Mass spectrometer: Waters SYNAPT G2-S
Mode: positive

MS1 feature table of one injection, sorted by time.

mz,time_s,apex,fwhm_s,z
598.835,683,6.6e2,127,-
705.503,683,5.1e2,48,-
177.114,683,4.7e2,76,-
193.132,683,4.6e2,137,-
333.149,683,4.5e2,92,-
368.425,683,4.0e2,56,-
216.124,683,3.2e2,40,-
155.155,683,3.0e2,172,-
221.074,683,2.9e2,72,-
447.896,683,2.8e2,28,-
225.110,683,2.6e2,56,-
228.231,683,2.2e2,31,-
230.248,687,1.1e3,246,-
152.119,687,6.5e2,125,-
844.781,687,4.5e2,72,-
167.118,687,4.4e2,160,-
838.835,687,3.7e2,35,-
148.113,690,6.6e2,69,-
750.785,690,4.2e2,92,-
138.092,690,3.8e2,160,-
141.102,690,3.2e2,51,-
455.311,690,3.1e2,20,-
396.874,690,2.8e2,56,-
132.081,690,2.8e2,31,-
375.248,690,2.2e2,31,-
150.104,695,6.8e2,23,-
708.809,695,4.9e2,129,-
259.152,695,4.0e2,132,-
369.298,695,3.7e2,72,-
124.076,695,3.3e2,40,-
333.334,695,3.3e2,100,-
556.859,695,3.1e2,59,-
640.826,695,3.1e2,28,-
206.129,695,2.9e2,40,-
164.108,695,2.8e2,81,-
361.247,695,2.6e2,25,-
262.113,695,2.6e2,53,-
161.019,695,2.5e2,64,-
308.205,695,2.4e2,56,-
329.158,695,2.3e2,28,-
761.597,695,2.0e2,28,-
381.261,695,1.8e2,35,-
273.094,698,1.8e3,245,-
123.092,698,1.6e3,241,-
125.108,698,1.4e3,237,-
163.098,698,9.8e2,96,-
189.052,698,4.3e2,148,-
352.103,698,3.9e2,120,-
374.121,698,3.6e2,44,-
642.820,698,3.3e2,20,-
178.098,698,2.2e2,25,-
232.167,698,2.2e2,31,-
677.441,703,1.3e3,20,-
425.134,703,8.1e2,40,-
150.128,703,5.6e2,148,-
373.220,703,4.6e2,124,-
493.120,703,4.1e2,33,-
190.098,703,3.7e2,119,-
445.168,703,2.8e2,28,-
304.303,703,2.6e2,28,-
231.101,703,2.2e2,36,-
215.089,706,7.9e2,197,-
441.108,706,4.8e2,48,-
244.925,706,4.5e2,33,-
317.137,706,3.8e2,36,-
421.146,706,3.5e2,68,-
188.118,706,3.3e2,152,-
273.130,706,3.3e2,112,-
275.890,706,2.6e2,44,-
136.049,706,2.5e2,28,-
301.162,711,1.0e3,205,-
313.162,711,4.9e2,220,-
204.114,711,3.8e2,28,-
231.084,711,3.6e2,59,-
834.743,711,3.2e2,43,-
401.142,711,2.9e2,143,-
524.356,711,2.0e2,36,-
373.121,715,1.8e3,41,-
389.094,715,9.3e2,28,-
109.076,715,8.3e2,208,-
341.270,715,6.8e2,36,-
165.139,715,3.3e2,185,-
399.251,715,2.9e2,28,-
557.093,715,2.2e2,48,-
485.302,718,7.3e2,20,-
289.125,718,7.0e2,87,-
153.114,718,4.5e2,99,-
124.923,718,3.6e2,152,-
194.129,718,3.4e2,87,-
207.098,718,3.3e2,52,-
302.077,718,2.9e2,33,-
130.160,718,2.8e2,107,-
164.082,718,2.3e2,31,-
355.152,723,8.3e2,28,-
666.826,723,5.8e2,41,-
371.126,723,4.8e2,20,-
230.139,723,4.7e2,25,-
219.110,723,3.9e2,56,-
792.768,723,3.7e2,36,-
292.073,723,3.1e2,87,-
